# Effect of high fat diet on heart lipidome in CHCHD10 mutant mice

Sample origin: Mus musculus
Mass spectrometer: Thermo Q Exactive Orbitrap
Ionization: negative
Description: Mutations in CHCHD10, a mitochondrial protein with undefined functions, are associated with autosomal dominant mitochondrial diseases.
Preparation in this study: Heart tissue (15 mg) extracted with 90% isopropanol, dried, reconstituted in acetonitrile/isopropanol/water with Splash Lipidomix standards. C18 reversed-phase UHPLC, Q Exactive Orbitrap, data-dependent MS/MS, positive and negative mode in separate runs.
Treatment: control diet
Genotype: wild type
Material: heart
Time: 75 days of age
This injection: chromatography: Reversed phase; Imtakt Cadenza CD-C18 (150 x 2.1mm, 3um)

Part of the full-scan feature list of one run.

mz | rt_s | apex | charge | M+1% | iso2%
362.237 | 342 | 6.0e5 | 1 | 24 | -
665.292 | 342 | 1.8e5 | - | - | -
658.334 | 342 | 1.8e5 | 1 | 35 | -
607.338 | 342 | 9.4e4 | - | - | -
908.549 | 342 | 8.1e4 | 1 | 59 | -
623.320 | 342 | 7.0e4 | - | - | -
559.304 | 342 | 6.4e4 | - | - | -
580.318 | 342 | 6.1e4 | - | - | -
408.252 | 342 | 5.6e4 | - | - | -
682.334 | 343 | 6.5e5 | 1 | 37 | 9
554.324 | 343 | 2.3e5 | 1 | 28 | -
801.984 | 343 | 2.2e5 | - | - | -
750.322 | 343 | 1.8e5 | - | - | -
604.318 | 343 | 1.6e5 | - | - | -
784.994 | 343 | 1.2e5 | - | - | -
744.305 | 343 | 9.4e4 | 1 | 38 | -
672.306 | 343 | 9.3e4 | 1 | 39 | 51
1183.694 | 343 | 6.6e4 | - | - | -
812.292 | 343 | 6.0e4 | - | - | -
1133.678 | 343 | 6.0e4 | 1 | 69 | -
631.336 | 344 | 3.9e5 | 1 | 29 | -
561.256 | 344 | 2.4e5 | 1 | 32 | -
1045.626 | 344 | 1.9e5 | 1 | 50 | -
666.320 | 344 | 1.8e5 | 1 | 43 | -
612.254 | 344 | 1.7e5 | 1 | 37 | -
698.308 | 344 | 1.1e5 | - | - | -
574.256 | 344 | 1.1e5 | - | - | -
1078.637 | 344 | 9.8e4 | 1 | 61 | -
699.324 | 344 | 9.8e4 | - | - | -
953.564 | 344 | 9.2e4 | - | - | -
645.263 | 344 | 8.3e4 | - | - | -
596.237 | 344 | 8.3e4 | - | - | -
629.246 | 344 | 8.1e4 | - | - | -
606.237 | 344 | 8.0e4 | - | - | -
560.239 | 344 | 7.5e4 | - | - | -
606.316 | 344 | 6.2e4 | - | - | -
734.306 | 344 | 6.2e4 | - | - | -
986.573 | 344 | 6.0e4 | - | - | -
534.237 | 344 | 5.8e4 | - | - | -
606.342 | 344 | 5.8e4 | - | - | -
544.266 | 345 | 5.6e5 | 1 | 29 | -
577.276 | 345 | 3.0e5 | 1 | 30 | 9
529.331 | 345 | 1.8e5 | - | - | -
337.206 | 345 | 1.3e5 | - | - | -
594.266 | 345 | 1.1e5 | 1 | 30 | -
680.240 | 345 | 5.9e4 | - | - | -
1113.612 | 345 | 5.6e4 | - | - | -
640.362 | 346 | 5.6e5 | 1 | 34 | 10
554.287 | 346 | 1.6e5 | - | - | -
522.284 | 346 | 1.0e5 | 1 | 29 | -
504.273 | 346 | 1.0e5 | 1 | 29 | -
643.320 | 346 | 9.8e4 | 1 | 52 | -
708.350 | 346 | 7.5e4 | - | - | -
321.243 | 346 | 6.3e4 | - | - | -
307.195 | 347 | 1.9e5 | - | - | -
1052.622 | 347 | 1.6e5 | 1 | 58 | -
993.569 | 347 | 1.4e5 | 1 | 44 | -
960.559 | 347 | 1.3e5 | 1 | 70 | -
982.539 | 347 | 1.2e5 | 1 | 46 | -
823.480 | 347 | 7.9e4 | 1 | 66 | -
1008.557 | 347 | 7.7e4 | 1 | 60 | -
609.219 | 347 | 7.6e4 | - | - | -
583.196 | 347 | 7.5e4 | 1 | 24 | 55
636.238 | 347 | 7.5e4 | - | - | -
703.209 | 347 | 6.0e4 | - | - | -
671.219 | 347 | 5.6e4 | - | - | -
568.250 | 349 | 5.4e5 | 1 | 22 | 5
967.553 | 349 | 4.8e5 | 1 | 48 | -
619.248 | 349 | 3.3e5 | 1 | 28 | -
593.304 | 349 | 2.7e5 | 1 | 30 | -
989.535 | 349 | 2.1e5 | 1 | 51 | -
603.232 | 349 | 1.9e5 | 1 | 28 | -
613.231 | 349 | 1.9e5 | 1 | 31 | -
541.232 | 349 | 1.3e5 | - | - | -
250.145 | 349 | 1.3e5 | 1 | 21 | -
279.233 | 349 | 1.2e5 | 1 | 23 | -
581.251 | 349 | 1.2e5 | - | - | -
578.195 | 349 | 1.1e5 | - | - | -
687.235 | 349 | 1.0e5 | - | - | -
635.221 | 349 | 8.9e4 | - | - | -
681.218 | 349 | 8.9e4 | - | - | -
1002.608 | 349 | 7.3e4 | - | - | -
582.189 | 349 | 6.8e4 | - | - | -
809.465 | 349 | 6.1e4 | - | - | -
584.224 | 349 | 6.1e4 | - | - | -
845.463 | 349 | 5.5e4 | - | - | -
559.374 | 349 | 5.5e4 | - | - | -
608.138 | 349 | 5.5e4 | - | - | -
552.331 | 350 | 3.8e5 | 1 | 32 | -
567.232 | 350 | 1.1e5 | - | - | -
565.309 | 351 | 1.3e5 | 1 | 38 | 28
417.211 | 351 | 9.8e4 | 1 | 24 | -
438.262 | 351 | 6.3e4 | - | - | -
592.328 | 352 | 3.3e5 | 1 | 36 | -
1010.574 | 352 | 1.2e5 | 1 | 62 | -
1032.556 | 352 | 1.0e5 | - | - | -
866.501 | 352 | 5.6e4 | - | - | -
243.196 | 353 | 5.0e5 | 1 | 18 | -
502.295 | 353 | 3.3e5 | 1 | 32 | -
546.285 | 353 | 2.3e5 | 1 | 26 | -
624.271 | 353 | 1.9e5 | 1 | 32 | -
255.233 | 353 | 1.4e5 | - | - | -
584.253 | 353 | 1.3e5 | 1 | 51 | 28
656.252 | 353 | 1.2e5 | 1 | 41 | -
646.252 | 353 | 1.1e5 | 1 | 45 | -
444.333 | 353 | 8.7e4 | - | - | -
678.243 | 353 | 7.7e4 | - | - | -
311.183 | 353 | 6.6e4 | - | - | -
611.272 | 354 | 3.6e5 | 1 | 27 | -
662.270 | 354 | 2.7e5 | 1 | 29 | -
1053.594 | 354 | 1.4e5 | 1 | 74 | -
610.255 | 354 | 1.3e5 | - | - | -
1075.578 | 354 | 1.0e5 | 1 | 56 | -
519.266 | 354 | 9.2e4 | - | - | -
724.240 | 354 | 7.9e4 | - | - | -
730.257 | 354 | 7.6e4 | - | - | -
679.261 | 354 | 6.8e4 | - | - | -
1021.627 | 356 | 2.4e5 | 1 | 68 | 22
548.336 | 356 | 8.5e4 | - | - | -
1089.613 | 356 | 8.1e4 | 1 | 44 | -
480.310 | 357 | 4.1e5 | 1 | 30 | -
535.304 | 357 | 3.4e5 | 1 | 28 | -
592.303 | 357 | 2.5e5 | - | - | -
511.295 | 357 | 1.4e5 | - | - | -
1035.664 | 357 | 1.3e5 | 1 | 60 | -
660.290 | 357 | 9.2e4 | 1 | 32 | -
532.299 | 357 | 7.7e4 | - | - | -
381.232 | 357 | 7.6e4 | 1 | 30 | -
744.293 | 357 | 7.1e4 | - | - | -
693.297 | 357 | 7.0e4 | - | - | -
1103.651 | 357 | 6.4e4 | 1 | 46 | -
688.262 | 357 | 6.1e4 | - | - | -
676.306 | 358 | 2.8e5 | 1 | 31 | 5
530.302 | 358 | 2.6e5 | - | - | -
558.324 | 358 | 1.4e5 | - | - | -
624.293 | 358 | 9.6e4 | - | - | -
598.289 | 358 | 8.5e4 | 1 | 30 | -
692.280 | 358 | 7.3e4 | - | - | -
552.310 | 358 | 5.8e4 | 1 | 38 | -
473.283 | 359 | 5.6e5 | 1 | 35 | 6
464.278 | 359 | 1.2e5 | 1 | 24 | -
522.285 | 360 | 2.5e5 | 1 | 33 | -
281.248 | 361 | 3.4e5 | 1 | 17 | -
489.278 | 361 | 3.1e5 | 1 | 31 | -
470.349 | 361 | 1.9e5 | 1 | 30 | -
684.350 | 361 | 1.3e5 | 1 | 35 | -
495.266 | 361 | 1.0e5 | 1 | 29 | -
538.337 | 361 | 9.7e4 | 1 | 19 | -
633.352 | 361 | 7.8e4 | - | - | -
409.236 | 363 | 1.3e5 | 1 | 21 | -
585.304 | 364 | 1.9e5 | 1 | 29 | -
554.288 | 364 | 1.5e5 | 1 | 33 | -
702.321 | 365 | 5.2e5 | 1 | 32 | 7
651.327 | 365 | 2.6e5 | - | - | -
1155.682 | 365 | 2.1e5 | 1 | 73 | -
686.305 | 365 | 1.8e5 | - | - | -
624.306 | 365 | 1.8e5 | - | - | -
1047.642 | 365 | 1.5e5 | 1 | 61 | -
764.291 | 365 | 1.3e5 | - | - | -
718.295 | 365 | 1.2e5 | - | - | -
714.277 | 365 | 1.1e5 | 1 | 47 | -
770.308 | 365 | 1.1e5 | 1 | 41 | -
719.313 | 365 | 1.0e5 | - | - | -
572.384 | 365 | 8.2e4 | - | - | -
832.279 | 365 | 7.4e4 | - | - | -
787.299 | 365 | 6.1e4 | - | - | -
590.380 | 365 | 5.9e4 | - | - | -
786.282 | 365 | 5.7e4 | - | - | -
846.532 | 365 | 5.7e4 | - | - | -
860.548 | 365 | 5.5e4 | - | - | -
556.317 | 366 | 6.5e5 | - | - | -
618.318 | 366 | 4.8e5 | 1 | 33 | -
650.308 | 366 | 2.5e5 | - | - | -
696.305 | 366 | 2.2e5 | 1 | 33 | -
299.259 | 366 | 1.8e5 | - | - | -
712.277 | 366 | 1.1e5 | - | - | -
1223.669 | 366 | 1.0e5 | - | - | -
711.271 | 366 | 8.7e4 | - | - | -
1214.639 | 366 | 5.9e4 | - | - | -
1129.666 | 367 | 4.8e5 | 1 | 79 | 18
1078.668 | 367 | 2.6e5 | 1 | 51 | -
1051.650 | 367 | 1.3e5 | - | - | -
1197.654 | 367 | 1.1e5 | - | - | -
1145.643 | 367 | 1.0e5 | 1 | 108 | -
1557.011 | 368 | 4.7e5 | 1 | 63 | 30
625.309 | 368 | 2.7e5 | - | - | -
1021.625 | 368 | 1.2e5 | - | - | -
488.359 | 368 | 1.1e5 | 1 | 39 | -
820.516 | 368 | 9.9e4 | - | - | -
236.105 | 368 | 9.4e4 | - | - | -
584.357 | 370 | 1.8e5 | - | - | -
686.260 | 370 | 1.7e5 | - | - | -
947.611 | 370 | 1.3e5 | - | - | -
955.615 | 370 | 1.3e5 | - | - | -
509.305 | 370 | 9.8e4 | - | - | -
391.225 | 370 | 5.9e4 | - | - | -
1087.635 | 371 | 3.4e5 | 1 | 58 | -
1598.980 | 371 | 2.6e5 | 1 | 76 | -
539.998 | 371 | 2.5e5 | - | - | -
540.658 | 371 | 2.2e5 | - | - | -
